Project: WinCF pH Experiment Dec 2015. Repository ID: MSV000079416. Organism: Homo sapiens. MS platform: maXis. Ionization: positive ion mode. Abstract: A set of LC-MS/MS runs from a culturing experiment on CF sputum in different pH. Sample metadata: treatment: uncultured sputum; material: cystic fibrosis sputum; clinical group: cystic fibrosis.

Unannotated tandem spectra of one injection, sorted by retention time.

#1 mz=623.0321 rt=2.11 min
97.029 20
157.097 13
187.100 13
203.101 16
208.967 15
217.199 19
262.945 14
292.943 13
317.018 15
368.216 13
369.415 13
375.149 13
376.680 15
393.969 22
415.968 18
416.180 22
426.853 13
432.196 14
475.993 14
476.245 16
477.988 13
490.122 13
500.075 15
540.005 56
558.018 18
562.208 15
587.241 13
623.034 100

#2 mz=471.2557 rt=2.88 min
101.073 17
129.065 23
129.099 16
130.108 10
141.066 13
148.061 11
155.076 9
164.918 11
165.061 9
185.052 9
186.088 40
187.085 9
189.035 9
212.114 9
215.138 100
216.135 15
229.126 25
229.150 11
271.194 12
314.171 9
324.655 10
332.021 9
335.111 10
340.071 9
362.286 9
378.112 10
390.229 9
466.744 10

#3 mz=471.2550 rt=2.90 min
110.073 8
127.083 9
129.066 17
129.104 11
143.071 8
155.079 16
161.096 8
176.109 11
186.086 69
187.069 8
187.084 9
189.092 9
200.142 9
215.137 100
216.138 40
226.155 8
229.126 16
239.129 8
245.108 16
257.095 9
257.120 20
304.185 8
313.136 10
317.014 9
346.099 9
371.152 9
378.189 10
420.253 8

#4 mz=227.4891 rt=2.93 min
93.050 15
95.063 13
110.071 100
111.075 12
115.083 12
116.969 15
118.068 13
129.102 22
129.140 15
130.106 14
130.124 12
134.098 15
135.115 17
136.080 22
139.071 14
155.031 14
157.133 15
175.149 13
178.139 13
183.156 17
183.967 13
185.126 18
186.127 16
192.100 12
193.134 12
195.074 12
211.116 12
224.139 12

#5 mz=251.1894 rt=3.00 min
91.058 11
110.026 7
110.071 23
112.090 14
113.070 10
120.082 14
125.070 10
129.102 100
130.089 9
136.074 9
140.086 11
141.065 7
156.078 16
157.106 10
159.075 10
165.076 7
169.129 9
175.114 17
185.096 12
187.072 9
197.128 8
197.164 13
199.178 9
200.150 11
201.114 9
228.184 10
231.132 8
243.172 9

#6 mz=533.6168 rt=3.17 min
110.069 21
129.101 25
157.099 19
173.131 18
187.105 21
203.102 93
215.138 25
229.153 34
231.095 100
252.128 18
259.110 20
265.117 24
266.118 19
273.162 19
290.164 20
293.111 50
300.151 25
301.114 32
302.142 23
304.137 23
306.139 19
357.219 24
400.189 22
415.200 20
431.191 25
486.739 22
531.293 30
531.318 21

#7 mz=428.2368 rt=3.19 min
110.072 17
113.070 18
116.072 18
129.104 41
136.077 20
159.092 20
173.127 22
182.085 21
185.129 22
187.107 30
189.125 21
200.101 30
201.083 24
201.124 29
213.156 27
214.117 45
215.137 100
216.144 19
217.117 38
228.136 16
229.116 31
229.154 15
239.173 16
243.132 85
244.161 35
276.132 18
314.164 34
376.187 15

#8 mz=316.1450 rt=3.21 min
110.071 60
115.090 13
120.082 100
127.052 13
129.103 75
130.087 17
132.099 16
136.075 31
138.067 14
156.073 12
159.076 21
169.095 14
173.127 17
188.065 19
193.109 13
197.125 13
201.119 13
209.096 13
221.098 17
225.136 13
225.171 12
226.113 16
236.069 15
243.145 25
253.092 18
305.088 21
308.095 30
309.096 14

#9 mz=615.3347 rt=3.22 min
129.104 7
143.078 8
147.076 8
177.083 7
189.082 7
197.122 7
199.106 18
200.143 7
213.154 11
215.137 14
227.102 58
228.109 14
229.120 15
229.153 8
231.097 6
251.109 6
272.156 8
286.136 13
288.118 10
306.125 10
314.132 20
315.142 6
316.143 7
356.194 7
385.746 6
403.182 100
404.184 25
501.231 7

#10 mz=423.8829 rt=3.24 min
110.072 50
118.088 36
120.080 100
129.102 68
136.076 59
147.112 54
150.058 58
165.058 50
169.133 29
182.080 59
185.132 32
189.087 68
197.125 69
200.136 65
201.128 38
209.095 37
215.137 77
217.080 45
221.097 71
225.120 30
229.124 29
238.115 38
244.163 41
249.157 49
251.107 59
265.119 29
301.116 30
363.689 30

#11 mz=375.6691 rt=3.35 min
96.047 20
104.054 20
110.071 26
120.084 33
129.102 100
143.119 20
147.115 40
159.077 23
159.113 30
166.083 21
173.127 92
185.054 55
188.072 20
201.123 27
203.069 32
218.095 21
228.120 26
230.112 49
231.058 22
235.092 19
240.131 51
243.170 20
255.140 25
256.129 23
260.196 52
263.136 21
272.172 29
308.174 19

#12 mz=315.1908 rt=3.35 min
101.067 15
110.071 73
120.080 100
121.083 16
129.102 40
130.104 24
136.045 16
149.021 14
153.000 15
156.082 23
166.090 24
178.144 13
183.120 14
183.152 20
195.089 18
197.103 15
197.122 26
209.136 40
210.138 21
215.145 20
237.135 23
246.175 25
256.170 18
263.116 14
263.145 20
271.147 15
274.141 13
313.191 16

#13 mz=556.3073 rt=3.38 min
102.056 10
116.066 17
129.102 25
150.061 10
155.087 10
169.101 11
186.122 13
192.084 10
195.084 12
198.068 10
213.083 17
214.117 42
226.059 10
229.121 10
230.114 100
235.107 11
243.138 10
251.107 10
260.098 10
311.169 15
314.090 11
327.210 10
332.105 12
348.188 11
352.150 10
355.118 12
456.265 14
541.242 10

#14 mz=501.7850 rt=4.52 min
120.080 56
126.090 18
146.118 21
159.092 100
159.111 79
160.094 24
187.105 67
187.141 19
188.091 34
199.181 32
203.136 86
205.137 19
229.150 23
249.116 19
284.687 21
287.168 21
297.153 40
300.168 24
315.159 25
353.221 22
369.215 19
373.190 43
374.188 21
400.256 22
410.239 31
455.255 26
468.264 25
484.229 23

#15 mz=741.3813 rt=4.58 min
120.082 23
186.098 13
197.128 17
199.102 13
200.106 11
213.159 16
217.076 33
229.157 12
233.165 11
239.103 15
261.161 15
265.122 12
298.141 11
364.150 100
365.155 30
369.691 11
382.186 12
401.725 13
449.237 14
464.244 12
477.227 39
478.241 11
500.264 12
525.300 12
538.270 14
576.307 12
577.360 11
600.909 11

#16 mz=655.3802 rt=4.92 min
200.135 15
212.102 20
227.171 13
228.131 9
231.170 8
246.088 36
341.222 12
359.169 55
360.182 23
430.255 9
440.283 18
441.292 14
442.261 53
443.268 12
444.274 13
455.230 17
458.247 25
472.259 69
473.257 23
509.266 18
543.331 24
544.334 9
554.299 22
555.294 10
571.327 100
572.330 24
573.328 10
622.344 16

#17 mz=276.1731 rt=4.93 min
115.056 14
127.027 8
129.101 7
132.082 8
136.078 8
152.099 7
153.067 15
155.080 8
165.074 7
169.978 7
171.969 6
178.076 13
189.073 6
191.084 19
201.049 6
203.083 29
204.088 18
205.099 23
206.044 6
206.082 8
214.064 7
215.084 100
216.090 75
217.095 16
228.896 8
229.102 13
230.107 7
231.116 12

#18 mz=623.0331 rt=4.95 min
98.920 25
102.074 26
136.073 74
183.081 25
184.094 23
187.151 22
197.125 25
199.174 27
208.140 22
215.133 24
230.106 23
244.090 36
257.155 25
287.009 23
288.166 25
302.161 23
326.991 23
375.889 26
377.216 23
378.878 23
385.855 23
438.184 26
510.304 23
522.762 26
541.304 25
562.086 26
587.925 30
623.027 100

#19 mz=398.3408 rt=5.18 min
98.100 6
98.976 8
110.068 12
115.087 6
119.087 7
120.083 6
123.119 7
136.076 7
140.084 7
141.142 7
147.110 7
161.058 7
176.918 8
181.080 7
187.075 8
187.114 7
195.950 9
224.237 7
241.007 8
252.264 7
260.996 8
264.893 7
268.258 7
284.031 7
293.080 6
326.098 7
371.225 7
398.340 100

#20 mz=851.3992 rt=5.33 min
136.006 11
193.077 10
201.123 13
227.172 13
228.126 11
261.095 10
281.116 10
354.167 13
360.250 11
395.154 10
425.146 10
437.099 10
437.194 100
438.197 71
439.194 24
442.312 9
449.210 11
453.822 10
465.796 10
470.292 12
504.271 11
613.316 17
628.638 14
654.345 10
720.465 11
724.890 10
775.430 10
849.543 9

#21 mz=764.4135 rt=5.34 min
110.070 16
130.063 13
132.111 14
136.073 24
159.086 37
184.072 56
210.084 12
226.122 15
238.130 15
272.174 32
292.124 16
300.015 14
300.168 100
301.171 21
400.956 14
437.177 16
442.222 18
465.244 22
466.249 14
467.011 17
482.271 13
482.945 15
486.245 58
487.254 20
497.327 15
522.740 13
600.328 15
707.901 14

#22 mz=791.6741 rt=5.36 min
130.066 12
161.088 12
168.042 14
184.074 29
201.121 12
216.099 12
221.113 14
228.135 15
231.172 13
262.191 15
272.121 13
280.261 13
327.125 13
339.288 14
345.220 14
355.313 15
375.173 14
378.244 14
379.169 13
409.162 13
437.189 24
528.195 13
567.832 14
605.548 100
606.559 62
631.113 14
632.127 17
732.338 12

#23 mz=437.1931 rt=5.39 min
98.855 10
109.949 12
121.088 13
124.999 13
129.101 10
135.117 9
136.085 12
164.923 12
173.076 14
181.091 9
185.069 9
234.122 9
240.131 11
269.931 10
276.146 12
291.103 9
303.122 9
305.151 11
321.205 13
322.193 12
324.746 9
332.214 12
346.281 9
372.237 9
374.031 11
406.172 13
409.267 9
437.194 100

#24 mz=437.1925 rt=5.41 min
120.090 12
136.077 18
136.935 13
141.161 15
155.110 13
161.023 13
164.992 15
177.124 13
179.180 15
184.071 14
198.134 12
227.149 14
230.076 14
231.105 13
238.965 16
247.922 17
303.118 19
313.210 12
315.089 12
330.285 12
360.189 12
376.884 15
393.370 14
401.024 12
410.184 19
414.018 12
434.866 12
437.194 100

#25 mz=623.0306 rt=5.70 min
204.176 29
206.207 23
238.133 22
245.228 25
247.147 28
301.284 27
310.207 25
332.109 29
339.281 25
361.272 89
363.284 42
364.297 35
417.005 27
437.196 31
437.283 23
499.156 25
501.299 24
510.263 24
518.835 28
522.182 25
535.374 24
543.328 28
563.143 24
588.958 25
591.847 25
615.278 23
621.343 27
623.032 100

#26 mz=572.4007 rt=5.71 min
120.070 14
129.102 100
131.088 16
153.104 13
159.109 12
177.095 13
186.117 12
195.082 17
198.126 17
200.137 14
207.994 12
216.126 12
221.095 13
225.101 13
228.129 14
239.152 12
257.950 15
305.180 36
310.213 12
340.273 12
373.250 12
385.118 16
389.298 26
405.223 12
465.339 25
475.239 13
483.343 25
514.546 13

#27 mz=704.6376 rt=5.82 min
133.087 13
141.062 16
184.072 100
184.103 19
185.083 22
186.085 12
217.138 16
229.115 13
230.154 16
249.113 13
265.160 12
272.255 12
293.202 15
299.169 13
301.149 19
314.165 16
327.132 12
334.144 15
341.187 15
366.281 15
423.140 13
435.720 13
437.194 68
438.196 21
513.108 17
541.249 13
561.361 13
583.274 17

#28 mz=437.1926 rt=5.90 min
117.053 7
120.079 8
121.096 7
130.090 7
133.066 8
136.045 8
136.091 6
144.021 7
155.011 7
167.080 6
184.073 7
215.145 8
225.113 7
243.187 6
253.167 8
262.913 8
281.126 9
281.160 8
291.039 7
301.132 7
303.118 16
304.117 8
307.066 8
336.229 7
354.178 7
357.147 6
359.183 6
437.192 100

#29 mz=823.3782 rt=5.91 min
104.108 14
129.106 14
130.106 14
131.083 12
173.123 13
182.092 19
184.067 12
205.097 13
216.099 14
226.158 16
247.115 14
269.141 13
270.075 18
302.154 13
302.299 12
334.948 14
335.264 18
345.253 12
406.160 14
406.212 13
409.174 13
437.194 100
438.202 45
453.164 14
453.204 14
522.344 14
531.228 14
624.398 20

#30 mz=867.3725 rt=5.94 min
119.085 5
120.086 5
164.923 5
184.070 5
207.109 5
234.119 5
268.268 5
283.190 5
311.261 5
312.289 6
322.149 6
437.202 5
438.192 6
439.200 6
452.278 6
453.167 100
454.168 21
454.284 5
454.295 5
455.169 18
456.169 9
517.336 6
540.315 5
542.332 6
630.568 5
711.359 5
751.499 5
830.839 5

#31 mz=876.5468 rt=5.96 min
104.111 5
125.095 5
136.073 6
197.122 6
215.136 5
217.106 6
264.267 24
265.272 7
282.276 25
283.280 6
300.292 6
301.299 8
315.244 6
325.275 5
344.194 5
361.700 5
371.183 5
373.189 5
415.217 9
444.332 23
445.338 11
446.337 5
462.340 100
463.344 29
464.357 13
465.365 5
585.196 6
665.893 6

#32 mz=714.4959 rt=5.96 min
104.113 5
115.053 4
119.087 5
135.084 9
136.077 5
184.071 8
185.072 4
187.152 5
211.205 5
215.092 5
229.154 5
234.125 5
242.150 4
264.259 6
280.264 28
281.266 5
282.278 100
283.283 27
284.291 8
298.271 7
300.288 28
301.168 4
302.304 24
303.304 5
304.282 7
378.210 7
437.193 21
438.193 5

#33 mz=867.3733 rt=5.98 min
311.260 4
313.276 3
437.191 3
452.280 4
453.167 100
454.171 31
454.294 5
455.169 21
456.167 3

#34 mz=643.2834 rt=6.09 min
102.058 12
104.103 15
129.052 23
157.100 12
173.144 15
185.093 13
215.133 12
245.169 12
249.160 24
281.189 15
282.969 13
283.018 100
284.021 27
300.294 12
313.278 18
315.141 12
361.278 49
362.278 20
385.275 21
401.267 24
412.199 13
413.726 13
420.205 13
444.440 14
481.256 19
559.281 15
631.322 14
643.277 17

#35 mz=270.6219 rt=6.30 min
107.093 27
110.071 20
110.090 21
118.922 39
121.103 24
126.008 24
129.101 23
135.079 26
136.929 100
138.065 20
154.940 42
156.077 20
157.107 29
172.078 20
172.954 41
178.059 24
180.139 21
192.954 28
195.087 20
199.103 21
202.999 22
204.975 21
207.103 22
210.966 56
212.998 23
214.114 22
227.103 20
255.164 21

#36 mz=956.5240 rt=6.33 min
104.105 10
159.094 5
184.072 12
187.100 5
268.167 5
283.280 5
300.308 6
339.287 13
358.161 6
361.270 13
386.211 5
478.289 12
479.286 5
480.305 10
483.243 8
486.288 6
496.342 8
502.291 7
520.335 31
521.342 7
542.321 100
543.272 9
543.325 44
543.399 6
544.331 27
545.350 12
643.275 5
890.502 6

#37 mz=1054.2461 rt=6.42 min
105.109 7
147.078 8
184.072 9
185.163 9
245.190 10
342.138 8
358.171 100
359.185 17
387.286 9
437.186 7
454.300 8
455.302 12
465.320 10
471.259 16
481.330 8
496.343 13
498.352 9
518.321 18
520.346 12
520.796 8
522.354 10
530.308 12
534.293 12
542.322 10
542.411 8
544.343 14
546.332 7
574.397 8

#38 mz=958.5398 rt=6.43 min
104.105 12
184.072 17
237.117 7
313.268 7
325.273 7
339.296 20
339.353 8
340.293 11
413.197 7
438.292 7
443.251 8
454.294 7
457.272 7
460.265 7
462.310 9
476.267 8
480.310 25
482.315 10
485.263 9
518.324 9
520.338 22
522.352 34
542.319 61
543.317 34
544.333 100
545.206 7
545.339 36
546.335 10

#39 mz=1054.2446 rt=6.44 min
135.004 10
184.073 8
241.096 8
342.146 8
358.172 100
359.171 26
360.164 8
394.300 8
395.446 8
444.800 9
454.296 15
471.259 11
472.262 7
496.333 20
504.356 7
520.333 9
522.355 17
523.354 12
524.304 11
525.296 18
526.336 10
528.307 19
530.308 7
544.338 26
545.352 9
547.352 8
568.305 8
1054.247 7

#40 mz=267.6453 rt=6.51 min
98.986 83
104.109 19
110.074 20
112.073 12
112.992 40
118.921 12
119.094 15
121.020 12
121.048 14
125.000 36
125.100 13
129.142 14
131.001 14
136.931 18
137.081 12
139.114 13
143.083 12
154.937 16
162.943 15
166.061 12
184.073 100
185.099 12
186.076 12
190.959 19
191.121 13
225.122 12
231.133 13
258.047 15

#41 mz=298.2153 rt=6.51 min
97.033 9
97.063 15
104.107 17
112.988 12
118.918 19
120.044 9
125.002 32
135.092 9
136.931 15
146.057 16
153.089 9
156.975 12
159.066 100
160.069 18
162.945 21
165.036 10
166.061 16
172.075 48
173.081 42
181.025 11
182.994 10
184.071 36
185.076 15
186.090 13
214.934 13
242.113 9
295.188 14
298.215 93

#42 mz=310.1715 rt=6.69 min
100.991 14
104.105 33
109.098 23
112.991 23
118.096 16
124.997 35
136.939 18
150.035 13
158.040 16
158.065 16
160.025 13
162.946 14
165.038 13
167.167 15
181.022 31
184.071 35
210.965 22
211.140 13
224.099 24
227.940 15
228.141 14
231.099 15
240.097 100
241.103 21
263.303 14
282.311 13
294.119 14
296.331 30

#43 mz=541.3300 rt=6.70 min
104.107 23
146.981 25
159.099 3
184.073 8
203.050 3
239.189 3
240.099 7
300.288 3
339.286 14
340.294 4
353.304 4
354.304 6
361.273 3
365.187 3
372.195 3
380.781 3
396.285 3
437.432 3
444.960 3
463.722 3
477.225 4
483.173 3
485.163 3
485.263 100
486.267 12
500.476 3
512.297 5
541.331 20

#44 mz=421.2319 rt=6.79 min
121.024 14
129.101 15
132.105 14
133.103 14
141.091 22
145.044 14
146.980 100
161.131 14
161.161 14
163.024 19
166.864 17
172.133 14
193.000 15
209.108 14
216.075 15
221.051 92
246.987 18
262.706 15
267.126 19
296.058 14
309.198 17
321.144 70
333.167 14
337.331 17
355.275 14
359.246 15
419.278 37
421.232 17

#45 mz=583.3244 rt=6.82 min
98.986 8
104.115 5
109.102 5
119.088 5
123.116 15
133.084 5
137.130 5
151.145 12
155.010 100
158.087 5
173.023 7
175.122 5
184.075 5
184.110 5
192.117 5
221.134 5
235.169 5
242.284 14
243.281 5
267.270 10
286.311 8
313.209 6
315.148 5
341.303 44
342.306 12
463.244 6
504.338 5
535.807 5

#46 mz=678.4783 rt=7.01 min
111.042 14
123.077 15
124.997 15
133.085 89
134.093 22
147.078 32
148.083 13
159.061 14
165.092 25
167.105 14
170.076 14
171.089 15
171.132 15
175.103 17
177.112 49
184.071 100
221.139 42
247.203 24
258.108 17
291.230 95
293.122 16
301.139 30
303.143 13
335.251 14
349.171 15
401.269 27
403.284 15
535.316 22

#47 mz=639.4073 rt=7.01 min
147.112 8
148.083 7
177.108 11
184.073 15
189.191 8
207.106 7
242.295 9
243.097 8
263.193 8
284.959 7
300.163 7
301.142 8
316.979 8
327.232 7
335.006 8
359.190 7
393.083 11
410.675 7
478.321 7
484.326 7
513.333 7
525.177 8
526.179 10
581.241 18
582.249 12
622.750 7
637.308 8
639.408 100

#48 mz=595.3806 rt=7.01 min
104.107 16
159.081 6
177.116 6
184.071 9
221.066 6
239.925 6
249.163 6
275.251 6
279.157 6
293.209 6
301.140 8
302.148 6
310.304 6
313.263 6
317.213 7
318.212 7
319.168 6
319.226 9
320.249 6
321.194 6
321.242 7
331.124 6
339.218 6
351.337 7
363.271 6
417.142 8
455.221 6
595.381 100

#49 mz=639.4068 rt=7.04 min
85.863 5
126.095 4
133.085 8
163.151 5
192.964 5
201.125 5
210.092 5
257.978 4
264.265 6
283.156 4
286.305 7
292.233 5
301.135 7
331.229 5
339.166 6
361.187 7
363.246 12
365.140 5
381.323 5
407.210 5
423.238 5
513.270 5
525.176 7
566.652 5
581.240 9
582.236 7
637.307 9
639.408 100

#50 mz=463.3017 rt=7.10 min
98.985 3
109.102 2
142.030 5
142.057 4
155.011 5
199.092 4
293.306 3
294.314 100
295.315 4
312.324 25
313.333 2
377.192 3
392.288 7
448.325 3
463.302 59

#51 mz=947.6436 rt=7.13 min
134.070 12
142.024 16
155.013 13
184.072 14
258.103 13
302.298 12
310.108 12
314.365 12
341.304 21
342.315 21
344.226 14
349.171 12
366.140 15
367.313 15
392.294 16
464.141 14
464.309 17
465.317 12
466.329 73
468.344 32
470.212 14
482.325 100
483.324 49
486.160 12
547.356 13
660.296 13
719.317 12
850.487 15
